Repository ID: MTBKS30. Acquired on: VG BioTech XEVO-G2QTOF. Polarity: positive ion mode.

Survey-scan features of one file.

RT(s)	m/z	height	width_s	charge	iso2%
163	227.092	4.5e2	1	-	-
163	447.115	3.7e2	1	-	-
163	881.908	3.6e2	1	1	-
163	217.072	5.4e2	1	-	-
163	289.113	5.4e2	1	-	-
163	692.192	1.1e3	1	-	-
163	356.114	6.2e2	1	-	-
163	182.986	3.6e2	1	-	-
163	131.069	3.5e2	2	-	-
163	303.130	4.6e2	1	-	-
163	718.105	3.9e2	1	-	-
163	762.121	5.3e2	1	-	-
163	736.145	4.5e2	1	-	-
164	287.123	7.5e2	1	-	-
164	137.059	3.7e2	2	-	-
164	1117.206	4.0e2	1	-	-
164	125.060	3.6e2	2	-	-
164	705.184	5.8e2	1	-	-
164	141.959	3.8e2	1	-	-
164	321.143	1.1e3	2	-	-
164	736.152	6.2e2	1	-	-
164	705.149	4.9e2	1	-	-
164	499.113	3.7e2	1	-	-
164	1417.416	7.5e2	1	-	-
164	619.253	7.5e2	1	-	-
164	447.108	8.4e2	2	-	-
164	763.117	5.2e2	2	-	-
164	242.143	4.4e2	1	-	-
164	308.172	4.0e2	1	-	-
164	403.073	4.0e2	1	-	-
164	382.065	4.0e2	1	-	-
164	487.116	3.9e2	1	-	-
164	177.057	3.9e2	1	-	-
164	689.179	3.8e2	1	-	-
164	132.043	3.8e2	2	-	-
164	448.204	9.0e2	0	-	-
164	718.117	6.5e2	2	-	-
164	619.245	5.0e2	1	-	-
164	808.133	9.2e2	2	1	17
164	157.045	3.7e2	1	-	-
165	693.194	9.4e2	4	-	-
165	726.207	8.1e2	2	-	-
165	1471.302	3.5e2	1	1	-
165	403.080	7.0e2	2	-	-
165	1415.384	6.0e2	1	-	-
165	737.160	5.2e2	1	-	-
165	519.149	4.7e2	1	-	-
165	1117.222	4.1e2	1	-	-
165	308.177	3.5e2	1	-	-
165	735.145	4.9e2	2	-	-
165	763.132	4.1e2	1	-	-
165	266.161	3.6e2	1	-	-
165	762.108	1.1e3	4	1	-
165	1444.364	4.8e2	2	-	-
165	1116.704	4.2e2	2	-	-
165	207.133	3.8e2	1	-	-
165	720.683	3.5e2	1	-	-
165	716.097	3.5e2	1	-	-
165	705.156	1.0e3	1	1	-
165	693.188	9.7e2	1	-	-
165	1116.196	7.7e2	2	-	-
165	1419.381	6.2e2	1	-	-
165	223.130	5.7e2	1	-	-
165	1470.283	5.7e2	2	1	-
165	320.168	5.1e2	1	-	-
165	296.186	4.4e2	3	-	-
165	394.588	4.0e2	3	-	-
165	736.657	9.8e2	3	-	-
165	735.654	9.7e2	3	-	-
165	166.083	6.3e2	1	-	-
165	913.199	4.4e2	1	-	-
165	158.118	3.7e2	2	-	-
165	712.204	4.7e2	3	-	-
165	727.242	4.0e2	2	-	-
165	321.146	7.5e2	1	-	-
165	1089.747	7.5e2	3	2	-
165	1416.366	5.7e2	1	-	-
165	157.050	5.7e2	4	-	-
165	175.060	5.6e2	1	-	-
165	289.116	4.9e2	0	-	-
165	346.129	4.9e2	1	-	-
165	735.158	4.9e2	1	-	-
165	721.173	3.9e2	1	-	-
165	801.123	3.5e2	1	-	-
165	913.213	4.6e2	2	-	-
165	763.117	4.4e2	1	-	-
165	1470.324	4.2e2	1	1	-
165	1444.328	3.7e2	1	-	-
166	166.086	7.7e2	2	-	-
166	356.105	7.5e2	4	-	-
166	1091.253	5.4e2	2	-	-
166	335.123	3.9e2	3	-	-
166	1415.402	5.2e2	1	-	-
166	913.702	5.2e2	1	-	-
166	274.064	4.3e2	1	-	-
166	353.137	3.8e2	1	-	-
166	1419.409	7.1e2	2	-	-
166	196.096	5.5e2	1	-	-
166	169.047	4.0e2	1	-	-
166	809.098	3.8e2	1	-	-
166	386.603	3.7e2	3	-	-
166	1418.364	1.0e3	2	1	-
166	735.640	5.1e2	2	-	-
166	804.153	4.5e2	2	-	-
166	386.595	4.1e2	1	-	-
166	706.171	5.1e2	1	-	-
166	1117.202	4.9e2	2	-	-
166	803.123	8.3e2	2	-	-
166	1419.391	5.9e2	1	-	-
166	1089.767	4.7e2	1	-	-
166	718.120	4.0e2	3	-	-
166	1415.374	8.2e2	1	-	-
166	265.161	5.1e2	1	-	-
166	737.161	4.9e2	1	-	-
166	734.633	4.8e2	1	-	-
166	803.141	1.1e3	1	-	-
167	223.132	6.1e2	3	-	-
167	1116.212	4.8e2	1	-	-
167	175.063	5.2e2	1	-	-
167	1419.356	4.3e2	1	-	-
167	659.167	4.3e2	1	-	-
167	1443.851	4.0e2	0	-	-
167	482.143	4.5e2	1	-	-
167	500.143	3.9e2	1	-	-
167	1416.358	3.7e2	1	-	-
167	213.076	1.1e3	2	-	-
167	727.222	7.5e2	4	-	-
167	403.154	4.7e2	2	-	-
167	265.154	8.6e2	1	-	-
167	803.136	7.9e2	2	1	-
167	110.020	5.6e2	2	-	-
167	1470.296	4.9e2	1	-	-
167	139.039	4.5e2	5	-	-
167	706.191	4.0e2	1	-	-
167	182.983	3.6e2	1	-	-
167	463.124	8.1e2	2	1	23
167	480.204	5.1e2	3	-	-
167	537.162	4.6e2	2	-	-
167	480.218	4.9e2	1	-	-
167	735.150	4.7e2	1	-	-
167	736.647	4.2e2	1	-	-
167	352.144	4.9e2	1	-	-
167	1419.375	3.5e2	2	-	-
167	481.136	9.1e2	2	-	-
167	913.285	6.3e2	1	-	-
167	808.127	5.8e2	1	-	-
167	762.119	4.7e2	1	-	-
168	403.075	3.7e2	1	-	-
168	182.985	3.7e2	1	-	-
168	481.128	8.6e2	3	-	-
168	196.061	5.0e2	1	-	-
168	762.108	4.7e2	2	-	-
168	295.060	9.8e2	4	-	-
168	499.121	5.9e2	1	-	-
168	913.305	4.0e2	3	-	-
168	500.134	4.6e2	2	-	-
168	223.134	5.0e2	2	-	-
168	189.073	4.8e2	1	-	-
168	325.091	5.7e2	2	-	-
168	565.238	8.4e2	2	-	-
169	487.126	8.1e2	1	-	-
169	516.132	4.3e2	1	-	-
169	399.105	5.7e2	2	-	-
169	480.209	4.5e2	1	-	-
169	499.150	6.3e2	1	-	-
169	414.145	3.5e2	1	-	-
169	499.124	8.2e2	2	-	-
169	762.100	5.8e2	1	1	-
169	318.156	5.0e2	1	-	-
169	189.075	4.3e2	0	-	-
169	207.064	4.1e2	3	-	-
169	1415.392	4.1e2	1	-	-
169	469.114	3.9e2	1	-	-
169	693.179	4.3e2	1	-	-
169	500.148	4.2e2	2	1	-
169	480.214	3.7e2	1	-	-
169	519.150	3.8e2	3	-	-
169	808.124	3.5e2	1	-	-
169	447.125	1.0e3	1	-	-
169	1418.410	4.7e2	1	-	-
170	443.228	4.8e2	3	-	-
170	151.036	4.5e2	2	-	-
170	518.152	1.1e3	1	-	-
170	182.088	7.6e2	1	-	-
170	406.207	7.2e2	3	-	-
170	223.131	4.0e2	2	-	-
170	705.152	6.5e2	1	-	-
170	747.143	5.5e2	1	-	-
170	182.982	4.0e2	1	-	-
170	693.196	1.1e3	1	-	-
170	1415.343	5.1e2	1	-	-
170	727.214	4.0e2	1	-	-
170	724.204	4.0e2	2	-	-
170	705.175	1.1e3	1	-	-
170	747.151	7.4e2	2	-	-
170	205.120	4.5e2	1	-	-
170	1089.734	3.8e2	1	-	-
170	399.101	3.7e2	1	-	-
171	736.164	8.9e2	1	-	-
171	448.120	6.2e2	4	-	-
